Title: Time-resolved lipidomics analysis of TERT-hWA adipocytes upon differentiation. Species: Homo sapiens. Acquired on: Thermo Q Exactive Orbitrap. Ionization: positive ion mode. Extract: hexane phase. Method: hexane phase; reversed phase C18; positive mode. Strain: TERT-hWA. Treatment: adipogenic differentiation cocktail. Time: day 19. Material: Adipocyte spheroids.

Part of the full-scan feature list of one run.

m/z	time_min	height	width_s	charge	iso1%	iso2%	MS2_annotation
838.7494	17.01	3.8e5	29	1	59	-	C51H100NO7+
843.7042	17.01	3.5e5	16	1	50	-
790.6924	17.06	2.0e7	16	1	54	18	TG 46:3, C49H88O6 [M+NH4]+
795.6474	17.06	1.0e7	16	1	54	16	C49H88O6 [M+Na]+
811.6214	17.06	2.9e6	16	1	53	18
818.7233	17.06	2.7e6	16	1	56	19
840.7649	17.10	5.0e5	16	1	51	-
845.7200	17.10	4.6e5	19	1	50	-
864.7658	17.15	9.6e5	40	-	-	-	C53H102NO7+
890.7816	17.15	3.9e5	56	1	68	-
895.7368	17.15	3.4e5	59	1	56	-
866.7236	17.15	3.1e5	16	1	53	35
764.6770	17.24	1.3e7	27	1	52	19
769.6322	17.24	7.0e6	30	1	50	14
785.6062	17.24	1.9e6	30	1	50	19
793.7094	17.24	1.1e6	27	1	28	7
738.6615	17.28	8.3e6	16	1	50	14	TG 42:1, C45H84O6 [M+NH4]+
743.6168	17.28	4.3e6	19	1	48	13
759.5907	17.28	1.1e6	19	1	50	17
816.7082	17.32	1.3e6	29	1	57	-
821.6636	17.37	8.2e5	32	1	56	-
712.6460	17.51	1.7e6	16	1	44	11	TG 40:0, C43H82O6 [M+NH4]+
717.6013	17.51	1.0e6	16	1	46	12	C43H82O6 [M+Na]+
892.7398	17.51	5.2e5	13	1	64	-	TG 54:8, C57H94O6 [M+NH4]+
897.6951	17.51	4.3e5	13	1	59	-
804.7087	17.59	3.3e5	19	1	54	-	TG 47:3, C50H90O6 [M+NH4]+
866.7241	17.64	4.2e5	19	1	63	-	TG 52:7, C55H92O6 [M+NH4]+
871.6796	17.69	4.2e5	16	1	56	-
1128.3181	17.73	1.1e7	14	1	110	-
335.1255	17.73	5.4e5	244	1	22	-
778.6929	17.73	4.5e5	19	1	51	21	C48H92NO6+
783.6483	17.73	3.4e5	19	1	55	-	C48H88O6 [M+Na]+
413.2667	17.77	2.0e6	239	1	27	4
301.1413	17.82	1.3e6	244	1	17	-
752.6773	17.82	4.6e5	16	1	47	13	TG 43:1, C46H86O6 [M+NH4]+
757.6326	17.82	3.8e5	16	1	53	-
383.2044	17.82	3.3e5	438	-	-	-
894.7547	17.91	5.1e5	35	1	60	-	TG 54:7, C57H96O6 [M+NH4]+
899.7109	17.91	4.3e5	16	1	64	28	C57H96O6 [M+Na]+
899.7673	17.91	4.1e5	16	1	57	-
889.6696	17.91	3.4e5	13	1	58	-
894.8107	17.91	3.2e5	24	1	60	-
873.6950	17.95	8.8e5	16	1	63	-
847.6799	18.00	5.6e5	19	1	54	-
823.6780	18.09	2.5e7	14	1	56	17
846.7534	18.09	9.5e6	16	1	60	19	C53H100NO6+
839.6517	18.09	5.3e6	16	1	58	22
842.7227	18.09	1.4e6	16	1	56	-	TG 50:5, C53H92O6 [M+NH4]+
902.8163	18.09	1.3e6	14	1	64	21
832.7384	18.09	9.1e5	14	1	50	-
891.6664	18.09	7.8e5	14	1	54	20
818.6433	18.09	7.5e5	14	1	49	14
888.8009	18.09	7.0e5	14	1	71	-
818.7874	18.09	5.8e5	14	1	45	-
874.7863	18.09	5.7e5	16	1	58	-
860.7713	18.09	3.9e5	16	1	72	-
818.7234	18.13	1.1e8	16	1	56	18
547.4721	18.13	5.7e5	16	1	40	-	C35H63O4+
792.7078	18.27	1.6e8	16	1	54	16
797.6624	18.27	2.4e7	22	1	54	16
821.7384	18.27	6.7e6	25	1	31	6
813.6364	18.27	4.5e6	25	1	54	21
876.8005	18.27	2.0e6	16	1	54	18
862.7847	18.27	1.1e6	16	1	62	14
865.6473	18.27	9.2e5	14	1	54	19
521.4566	18.27	5.8e5	19	1	41	-	C33H62O5 [M+H-H2O]+
834.7544	18.27	5.6e5	19	1	52	-
849.7695	18.27	4.6e5	27	-	-	-
844.7382	18.31	7.1e6	22	1	61	-	TG 50:4, C53H94O6 [M+NH4]+
519.4407	18.31	4.3e5	14	1	30	-	C33H60O5 [M+H-H2O]+
549.4874	18.31	3.7e5	14	1	45	-
766.6925	18.36	3.3e7	16	1	53	15	TG 44:1, C47H88O6 [M+NH4]+
868.7384	18.36	2.9e6	16	1	60	-
850.7845	18.36	4.4e5	16	1	64	22
771.6478	18.41	7.4e6	22	1	53	15	C47H88O6 [M+Na]+
787.6220	18.41	1.4e6	19	1	54	17
873.6943	18.41	6.5e5	16	1	66	-
740.6770	18.45	2.5e6	14	1	50	15
745.6325	18.50	8.5e5	16	1	52	12
920.7709	18.54	3.9e5	16	1	70	-
566.8894	18.59	4.3e5	575	1	10	-
556.8606	18.59	3.3e5	748	-	-	-
849.6944	18.63	1.9e6	46	1	59	-	C53H94NaO6+
832.7396	18.63	1.4e6	19	1	60	-	TG 49:3, C52H94O6 [M+NH4]+
362.9265	18.63	1.1e6	624	1	7	-
837.6950	18.63	7.8e5	16	1	52	15
865.6693	18.63	5.6e5	35	1	59	-
894.7553	18.68	3.5e6	13	1	66	-
899.7106	18.68	2.3e6	13	1	63	-
915.6845	18.68	9.2e5	13	1	62	-
420.8853	18.68	5.9e5	57	-	-	-
498.9019	18.72	6.3e5	629	-	-	-
806.7244	18.77	2.6e6	19	1	58	16	TG 47:2, C50H92O6 [M+NH4]+
811.6797	18.77	1.6e6	16	1	52	15	C50H92O6 [M+Na]+
294.9392	18.77	6.3e5	613	-	-	-
352.8978	18.81	5.9e5	810	-	-	-
488.8730	18.81	4.4e5	57	-	-	-
827.6538	18.81	4.2e5	16	1	55	19
413.2667	18.90	1.8e6	38	1	26	4
301.1413	18.90	1.2e6	40	1	18	-
